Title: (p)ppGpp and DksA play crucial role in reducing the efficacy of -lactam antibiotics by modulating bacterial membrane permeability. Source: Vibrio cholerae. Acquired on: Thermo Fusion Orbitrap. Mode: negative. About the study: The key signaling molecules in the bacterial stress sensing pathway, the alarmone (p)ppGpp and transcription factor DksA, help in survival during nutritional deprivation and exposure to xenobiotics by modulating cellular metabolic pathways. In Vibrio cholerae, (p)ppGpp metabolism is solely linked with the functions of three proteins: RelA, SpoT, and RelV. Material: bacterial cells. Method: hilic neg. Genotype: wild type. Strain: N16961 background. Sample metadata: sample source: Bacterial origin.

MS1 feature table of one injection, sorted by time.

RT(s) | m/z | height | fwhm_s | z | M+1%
361 | 304.068 | 4.2e4 | 10 | - | -
361 | 354.000 | 4.1e4 | 14 | - | -
361 | 244.046 | 2.4e4 | 10 | - | -
361 | 319.925 | 1.7e4 | 9 | - | -
361 | 480.077 | 1.4e4 | 14 | - | -
361 | 243.062 | 1.2e4 | 7 | - | -
361 | 580.047 | 8.5e3 | 7 | - | -
361 | 298.033 | 7.5e3 | 10 | - | -
363 | 165.019 | 4.4e4 | 76 | - | -
363 | 290.088 | 4.1e4 | 9 | - | -
363 | 508.038 | 3.1e4 | 11 | - | -
363 | 646.258 | 2.1e4 | 7 | - | -
363 | 276.073 | 1.8e4 | 14 | - | -
363 | 557.081 | 1.2e4 | 9 | - | -
363 | 173.045 | 1.0e4 | 9 | - | -
363 | 255.110 | 9.1e3 | 14 | - | -
363 | 124.040 | 6.2e3 | 71 | - | -
363 | 94.066 | 5.6e3 | 14 | - | -
365 | 356.016 | 5.2e4 | 14 | - | -
365 | 380.095 | 4.4e4 | 12 | - | -
365 | 211.001 | 4.0e4 | 12 | - | -
365 | 249.025 | 4.0e4 | 9 | - | -
365 | 344.040 | 3.6e4 | 9 | - | -
365 | 146.517 | 3.2e4 | 16 | - | -
365 | 306.077 | 3.2e4 | 14 | - | -
365 | 603.004 | 2.7e4 | 9 | - | -
365 | 750.057 | 2.4e4 | 7 | - | -
365 | 574.060 | 2.3e4 | 11 | - | -
365 | 716.074 | 2.2e4 | 10 | - | -
365 | 455.098 | 2.1e4 | 18 | - | -
365 | 541.025 | 1.9e4 | 10 | - | -
365 | 215.104 | 1.9e4 | 9 | - | -
365 | 470.082 | 1.9e4 | 11 | - | -
365 | 274.057 | 1.6e4 | 14 | - | -
365 | 298.070 | 1.6e4 | 10 | - | -
365 | 186.041 | 1.4e4 | 14 | - | -
365 | 125.024 | 1.4e4 | 18 | - | -
365 | 466.978 | 1.3e4 | 14 | - | -
365 | 277.057 | 9.4e3 | 7 | - | -
365 | 87.045 | 9.4e3 | 39 | - | -
365 | 136.863 | 8.7e3 | 12 | - | -
365 | 157.014 | 8.1e3 | 9 | - | -
365 | 219.015 | 7.3e3 | 9 | - | -
367 | 687.107 | 5.7e4 | 7 | - | -
367 | 173.057 | 5.0e4 | 12 | - | -
367 | 620.054 | 4.4e4 | 7 | - | -
367 | 88.988 | 3.5e4 | 27 | - | -
367 | 260.089 | 3.5e4 | 11 | - | -
367 | 246.017 | 3.5e4 | 28 | - | -
367 | 475.131 | 3.4e4 | 9 | - | -
367 | 145.577 | 3.2e4 | 9 | - | -
367 | 376.065 | 2.9e4 | 11 | - | -
367 | 274.105 | 2.8e4 | 9 | - | -
367 | 459.684 | 2.5e4 | 7 | 2 | 40
367 | 588.075 | 2.4e4 | 16 | - | -
367 | 130.039 | 2.2e4 | 7 | - | -
367 | 414.021 | 2.0e4 | 9 | - | -
367 | 303.060 | 1.5e4 | 7 | - | -
367 | 226.996 | 1.4e4 | 11 | - | -
367 | 515.091 | 1.3e4 | 11 | - | -
367 | 241.094 | 1.3e4 | 14 | - | -
367 | 262.057 | 1.3e4 | 9 | - | -
367 | 213.004 | 1.2e4 | 32 | - | -
367 | 230.067 | 1.2e4 | 18 | - | -
367 | 118.998 | 1.1e4 | 16 | - | -
367 | 215.067 | 1.0e4 | 12 | - | -
367 | 481.979 | 1.0e4 | 11 | - | -
367 | 186.000 | 8.3e3 | 14 | - | -
367 | 306.930 | 5.9e3 | 9 | - | -
368 | 217.083 | 6.0e4 | 12 | - | -
368 | 513.123 | 5.9e4 | 9 | - | -
368 | 321.010 | 3.5e4 | 7 | - | -
368 | 688.173 | 3.1e4 | 7 | - | -
368 | 156.067 | 2.8e4 | 18 | - | -
368 | 362.603 | 2.5e4 | 9 | - | -
368 | 439.076 | 2.2e4 | 11 | - | -
368 | 146.029 | 2.2e4 | 9 | - | -
368 | 444.023 | 2.1e4 | 11 | - | -
368 | 271.094 | 1.8e4 | 9 | - | -
368 | 196.976 | 1.7e4 | 11 | - | -
368 | 166.975 | 1.5e4 | 28 | - | -
368 | 179.020 | 1.4e4 | 11 | - | -
368 | 571.128 | 1.4e4 | 9 | - | -
368 | 665.145 | 1.3e4 | 11 | - | -
368 | 98.956 | 1.2e4 | 11 | - | -
368 | 417.017 | 1.1e4 | 7 | - | -
368 | 304.115 | 9.5e3 | 12 | - | -
368 | 453.211 | 8.7e3 | 9 | - | -
368 | 216.028 | 8.3e3 | 11 | - | -
368 | 203.067 | 7.4e3 | 12 | - | -
368 | 340.042 | 7.4e3 | 12 | - | -
368 | 178.842 | 6.9e3 | 32 | - | -
370 | 291.036 | 5.2e4 | 9 | - | -
370 | 399.010 | 5.1e4 | 12 | - | -
370 | 614.642 | 4.8e4 | 9 | - | -
370 | 347.053 | 3.8e4 | 16 | - | -
370 | 257.007 | 3.8e4 | 18 | - | -
370 | 588.656 | 2.2e4 | 7 | - | -
370 | 403.076 | 2.0e4 | 7 | - | -
370 | 693.120 | 1.9e4 | 11 | - | -
370 | 221.030 | 1.6e4 | 18 | - | -
370 | 268.916 | 1.5e4 | 7 | - | -
370 | 405.092 | 1.5e4 | 7 | - | -
370 | 270.932 | 1.4e4 | 16 | - | -
370 | 556.026 | 1.4e4 | 11 | - | -
370 | 268.974 | 1.4e4 | 14 | - | -
370 | 619.828 | 1.4e4 | 9 | - | -
370 | 406.076 | 1.3e4 | 5 | - | -
372 | 303.012 | 5.7e4 | 9 | - | -
372 | 401.026 | 3.9e4 | 7 | - | -
372 | 431.036 | 3.8e4 | 11 | - | -
372 | 482.102 | 3.6e4 | 9 | - | -
372 | 429.021 | 3.3e4 | 14 | - | -
372 | 442.052 | 2.5e4 | 7 | - | -
372 | 419.988 | 2.5e4 | 11 | - | -
372 | 360.985 | 2.2e4 | 9 | - | -
372 | 401.016 | 1.7e4 | 23 | - | -
372 | 553.048 | 1.5e4 | 14 | - | -
372 | 329.031 | 1.5e4 | 9 | - | -
372 | 363.034 | 1.5e4 | 16 | - | -
372 | 576.075 | 1.4e4 | 11 | - | -
372 | 319.014 | 1.2e4 | 7 | - | -
372 | 479.011 | 8.9e3 | 9 | - | -
372 | 130.051 | 7.3e3 | 51 | - | -
372 | 731.075 | 6.6e3 | 11 | - | -
374 | 231.099 | 5.9e4 | 12 | - | -
374 | 243.099 | 3.9e4 | 11 | - | -
374 | 230.530 | 3.2e4 | 12 | - | -
374 | 213.088 | 3.0e4 | 11 | - | -
374 | 347.040 | 2.8e4 | 11 | - | -
374 | 606.086 | 2.7e4 | 9 | - | -
374 | 638.031 | 1.9e4 | 7 | - | -
374 | 481.989 | 1.8e4 | 16 | - | -
374 | 583.059 | 1.7e4 | 9 | - | -
374 | 334.126 | 1.5e4 | 12 | - | -
374 | 164.039 | 1.5e4 | 11 | - | -
374 | 428.059 | 1.4e4 | 12 | - | -
374 | 468.992 | 1.4e4 | 7 | - | -
374 | 462.067 | 1.2e4 | 12 | - | -
374 | 421.986 | 1.1e4 | 14 | - | -
374 | 310.994 | 1.0e4 | 11 | - | -
374 | 644.042 | 9.8e3 | 7 | - | -
374 | 306.961 | 8.5e3 | 28 | - | -
374 | 191.052 | 8.2e3 | 18 | - | -
374 | 304.924 | 8.0e3 | 9 | - | -
375 | 201.088 | 5.4e4 | 11 | - | -
375 | 402.995 | 5.2e4 | 18 | - | -
375 | 332.955 | 3.3e4 | 11 | - | -
375 | 306.050 | 2.9e4 | 11 | - | -
375 | 358.055 | 2.2e4 | 11 | - | -
375 | 283.070 | 2.0e4 | 11 | - | -
375 | 320.110 | 1.6e4 | 16 | - | -
375 | 306.939 | 1.5e4 | 11 | - | -
375 | 341.026 | 1.5e4 | 12 | - | -
375 | 334.952 | 1.4e4 | 11 | - | -
375 | 404.105 | 1.3e4 | 19 | - | -
375 | 361.067 | 1.2e4 | 12 | - | -
375 | 190.989 | 6.1e3 | 11 | - | -
377 | 519.052 | 5.8e4 | 9 | 1 | 14
377 | 127.051 | 2.5e4 | 9 | - | -
377 | 489.042 | 2.1e4 | 11 | - | -
377 | 243.039 | 1.8e4 | 7 | - | -
377 | 241.012 | 1.7e4 | 12 | - | -
377 | 398.026 | 1.5e4 | 11 | - | -
377 | 582.075 | 1.5e4 | 11 | - | -
377 | 343.091 | 1.4e4 | 9 | - | -
377 | 557.008 | 1.4e4 | 7 | - | -
377 | 384.995 | 1.0e4 | 11 | - | -
377 | 468.888 | 9.9e3 | 9 | - | -
377 | 342.984 | 9.3e3 | 12 | - | -
377 | 514.914 | 9.1e3 | 12 | - | -
377 | 193.026 | 8.0e3 | 21 | - | -
377 | 622.081 | 6.9e3 | 7 | - | -
377 | 410.027 | 5.9e3 | 14 | - | -
377 | 386.016 | 5.8e3 | 28 | - | -
379 | 492.932 | 6.0e4 | 11 | - | -
379 | 193.024 | 5.7e4 | 25 | - | -
379 | 326.989 | 5.7e4 | 14 | - | -
379 | 421.006 | 4.4e4 | 14 | - | -
379 | 387.115 | 4.2e4 | 11 | - | -
379 | 289.033 | 4.1e4 | 14 | - | -
379 | 601.139 | 3.8e4 | 9 | - | -
379 | 221.067 | 3.3e4 | 11 | - | -
379 | 415.005 | 2.3e4 | 9 | - | -
379 | 530.888 | 2.2e4 | 12 | - | -
379 | 291.084 | 2.2e4 | 18 | - | -
379 | 628.865 | 2.1e4 | 11 | - | -
379 | 199.001 | 1.7e4 | 12 | - | -
379 | 457.978 | 1.5e4 | 9 | - | -
379 | 497.092 | 1.4e4 | 11 | - | -
379 | 400.007 | 1.4e4 | 14 | - | -
379 | 378.981 | 1.3e4 | 9 | - | -
379 | 116.983 | 1.3e4 | 11 | - | -
379 | 497.984 | 1.3e4 | 14 | - | -
379 | 281.088 | 1.2e4 | 7 | - | -
379 | 143.035 | 1.2e4 | 12 | - | -
379 | 364.945 | 1.2e4 | 14 | - | -
379 | 476.958 | 1.1e4 | 11 | - | -
379 | 499.107 | 1.1e4 | 16 | - | -
379 | 666.821 | 1.0e4 | 16 | - | -
